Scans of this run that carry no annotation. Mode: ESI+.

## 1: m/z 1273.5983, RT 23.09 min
strong (>30%): 581.243
medium (5-30%): 525.181 637.306 393.087
weak (<5%): 337.028 469.115 99.998 229.138 585.464 576.740 221.062 805.386 557.392 475.287 445.258 96.017 124.162 1222.445 165.943 375.271 858.900

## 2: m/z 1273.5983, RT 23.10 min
strong (>30%): 637.363 581.322
medium (5-30%): 525.241
weak (<5%): 469.197

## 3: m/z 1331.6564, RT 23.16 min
strong (>30%): 1013.250
medium (5-30%): 695.481 1299.771 951.107 1239.858 1175.302 1289.055 842.411 1197.921 1280.984 1304.425 582.000 1313.720 744.522 548.195 762.616 511.430 669.608 1295.802 1217.522 394.168
weak (<5%): 1281.926 1246.695 660.483

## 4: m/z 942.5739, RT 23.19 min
strong (>30%): 581.244 525.180
medium (5-30%): 393.087 337.024 469.118 637.307
weak (<5%): 147.117 239.047

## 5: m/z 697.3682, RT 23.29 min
strong (>30%): 581.243 525.182
medium (5-30%): 637.306 393.087 659.288 337.022
weak (<5%): 469.122 138.125 334.374 184.070 283.259 597.814

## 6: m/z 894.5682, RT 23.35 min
strong (>30%): 639.385 638.449
medium (5-30%): 637.507
weak (<5%): 582.354 659.396

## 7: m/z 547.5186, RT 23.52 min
strong (>30%): 488.283 104.107
medium (5-30%): 487.280 146.982 105.110
weak (<5%): 342.310

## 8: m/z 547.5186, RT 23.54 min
strong (>30%): 488.395 280.220 530.450
medium (5-30%): 443.416 529.573 487.370 489.428 461.408 268.284 263.306
weak (<5%): 326.389 292.303 485.518 486.509 465.339 471.402 511.372 353.312 506.394 459.393 278.302 512.504 473.391 531.493 293.242 380.418 501.376

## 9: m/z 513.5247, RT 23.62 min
strong (>30%): 257.267 256.264 258.270
weak (<5%): 194.071 454.960 245.906 309.831 317.923

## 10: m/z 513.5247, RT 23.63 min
strong (>30%): 257.251 258.236 256.243

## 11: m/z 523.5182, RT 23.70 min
strong (>30%): 184.073 104.107
medium (5-30%): 506.360
weak (<5%): 341.303 447.286 258.110

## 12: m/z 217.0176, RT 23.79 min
strong (>30%): 173.050 157.115 199.180 155.148
medium (5-30%): 175.157 175.992 161.138 189.189 135.097 119.069 114.064 147.179 159.151 158.017 129.072 115.101 200.095 121.126
weak (<5%): 85.100 82.974 143.034 181.157 117.045 118.118

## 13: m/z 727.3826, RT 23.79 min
strong (>30%): 669.331 613.269
medium (5-30%): 727.386 369.181 557.197 312.844 471.053 347.710
weak (<5%): 164.170 199.143 301.348 508.120 392.985 177.101 605.286 176.077 468.012 97.936

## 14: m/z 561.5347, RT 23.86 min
strong (>30%): 306.271 543.443 544.416
medium (5-30%): 289.223 503.477 433.751 256.320 501.485 434.452 271.244 294.347 420.330 461.322 352.419 341.348 515.435 499.676 305.208 517.455
weak (<5%): 473.437 427.936 526.519 446.525 553.137 142.141 443.479 506.488 502.368

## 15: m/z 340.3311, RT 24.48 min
strong (>30%): 322.243 312.246 323.301 267.235 298.157
medium (5-30%): 280.266 270.115 200.029 185.961 291.283 304.279 228.072 242.056 281.254 305.200 214.145 294.257 239.158 252.936 285.221 284.224 237.124 111.131 266.329 223.163 309.358 225.954 296.309

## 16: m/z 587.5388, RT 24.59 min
strong (>30%): 306.219 569.404 282.280 570.522
medium (5-30%): 446.755 289.336 527.495 499.464 551.268 528.560 552.456 529.346 271.286 461.520 431.375 370.225 441.325 544.961
weak (<5%): 526.412 500.544 543.709 265.317 326.377 335.321 304.302 247.178 341.356 455.295

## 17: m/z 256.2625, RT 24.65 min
strong (>30%): 238.198 220.136 239.196
medium (5-30%): 102.040 221.115 237.216 214.188 200.226 198.154 95.083 186.200 219.249 171.199
weak (<5%): 157.131 154.142 128.153 121.097 144.126 163.137 114.021 199.120 195.229 97.125 123.098 150.118 130.069 156.134 109.106

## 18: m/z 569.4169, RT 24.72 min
strong (>30%): 288.213 551.425
medium (5-30%): 552.309 509.359 285.252 511.294 429.444 427.997 428.761 284.306 437.155
weak (<5%): 481.348 283.326 553.536 467.373 395.314 535.395 497.442 532.865 341.235 439.276 267.140 323.265 560.167 239.183 453.312 484.186 533.559

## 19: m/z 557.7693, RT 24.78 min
strong (>30%): 540.379 539.381 497.320 541.467
medium (5-30%): 499.276 417.298 483.296 469.459 411.421 279.219 522.416 548.905 521.492 353.241 500.262 529.031 513.341 443.416 367.288 325.292 294.181 494.266 427.336 523.626 527.384 224.187 515.547 484.293

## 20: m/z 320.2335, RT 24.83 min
strong (>30%): 302.287 303.256
medium (5-30%): 301.342 261.152 278.274 263.099 289.055 179.149 285.297 264.267 149.076 284.214 180.145 236.278 165.119 164.095 292.312 277.161 274.209 178.199 224.175 211.131 317.383 205.177 234.993 158.995 227.127 256.238

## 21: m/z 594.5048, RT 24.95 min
strong (>30%): 346.209 313.236 344.193 282.280
medium (5-30%): 263.237 280.264 245.227 362.204 264.181 248.099 234.084 257.174 265.253 247.242
weak (<5%): 109.101 97.101 95.085 149.133 184.170 128.107 135.117 198.185 123.117 114.091 163.148 142.123 313.736 156.139

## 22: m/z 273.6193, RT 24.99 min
strong (>30%): 255.212 227.244 238.061 257.253 215.830 175.189
medium (5-30%): 177.082 231.238 201.071 196.170 192.248 256.102 120.078 188.988 215.028 149.099 230.162 172.918 204.237 205.039 243.134 149.924 191.104 229.246 190.055 134.984 105.137 163.149

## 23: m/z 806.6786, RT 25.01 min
strong (>30%): 607.620
medium (5-30%): 606.721 621.688 605.566 788.620 789.638 525.348
weak (<5%): 701.446 719.622 747.568 523.269 746.215 603.540 524.275 775.987 721.427 183.894 709.403

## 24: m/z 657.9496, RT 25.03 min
strong (>30%): 338.190 340.264 640.454 377.245 341.237 639.593 641.524
medium (5-30%): 339.325 599.461 376.357 517.128 583.424 517.787 598.412 597.484 184.048 267.252 459.238 400.736 555.218 375.320 612.558 614.545 594.514 403.269 627.663 439.685 414.199

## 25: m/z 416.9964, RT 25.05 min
strong (>30%): 399.290
medium (5-30%): 398.252 329.160 400.308 361.313 297.247 211.154 343.260 372.325 269.055 219.161 389.466 182.978 255.144 339.156 359.318 293.093 285.124 387.307 193.073 235.212 229.109 381.372 195.126 315.200 401.062
weak (<5%): 202.981 123.038

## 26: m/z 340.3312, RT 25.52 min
strong (>30%): 322.326 323.313 269.181
medium (5-30%): 186.068 298.114 172.010 280.309 310.354 284.334 325.085 265.307 242.183 209.121 200.065 256.206 239.112 324.063 214.088 181.099 237.251 281.272 270.281 253.213 230.288 137.078 109.129 226.001 135.114

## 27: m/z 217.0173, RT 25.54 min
strong (>30%): 199.055 157.033 155.034 173.020
medium (5-30%): 175.035 147.090 176.040 95.055 133.073 119.059 135.055 129.038 158.966 110.974 161.132
weak (<5%): 114.111 188.182 130.014 200.014 83.111 198.101 115.025 171.021 169.035 81.085

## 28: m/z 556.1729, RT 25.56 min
strong (>30%): 538.459 539.541
medium (5-30%): 513.411 313.223 537.406 415.689 495.196 414.816 496.422 521.560 372.784 520.605 501.238
weak (<5%): 547.329 497.496 467.467 302.342 509.514 371.236 164.041 283.333 470.966 416.356 498.457 442.328 536.053 273.275 383.465

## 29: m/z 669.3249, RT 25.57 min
strong (>30%): 369.183 181.026 313.120 557.206
medium (5-30%): 283.109 613.269 189.031 245.094 227.047 501.144
weak (<5%): 147.117 175.016 241.062 257.057 239.047 353.189 669.330 383.200 297.124 329.175 295.110

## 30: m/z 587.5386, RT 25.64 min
strong (>30%): 531.337 569.484 570.522
medium (5-30%): 306.317 532.359 446.748 527.530 282.312 530.404 447.456 311.341 445.936 552.349 499.381 452.928 545.526 513.463 309.387 528.537 370.421 305.246 489.407 367.290 307.226 502.473 529.474 383.318 525.473

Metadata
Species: Homo sapiens
MS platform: LTQ Orbitrap Velos
Study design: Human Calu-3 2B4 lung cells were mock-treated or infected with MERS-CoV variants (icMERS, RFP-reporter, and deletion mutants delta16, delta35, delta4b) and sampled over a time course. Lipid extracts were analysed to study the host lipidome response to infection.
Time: 3 hours
Treatment: MERS-CoV expressing RFP infection
Method: lipidomics, positive mode
Material: Calu-3 2B4 cells
Study: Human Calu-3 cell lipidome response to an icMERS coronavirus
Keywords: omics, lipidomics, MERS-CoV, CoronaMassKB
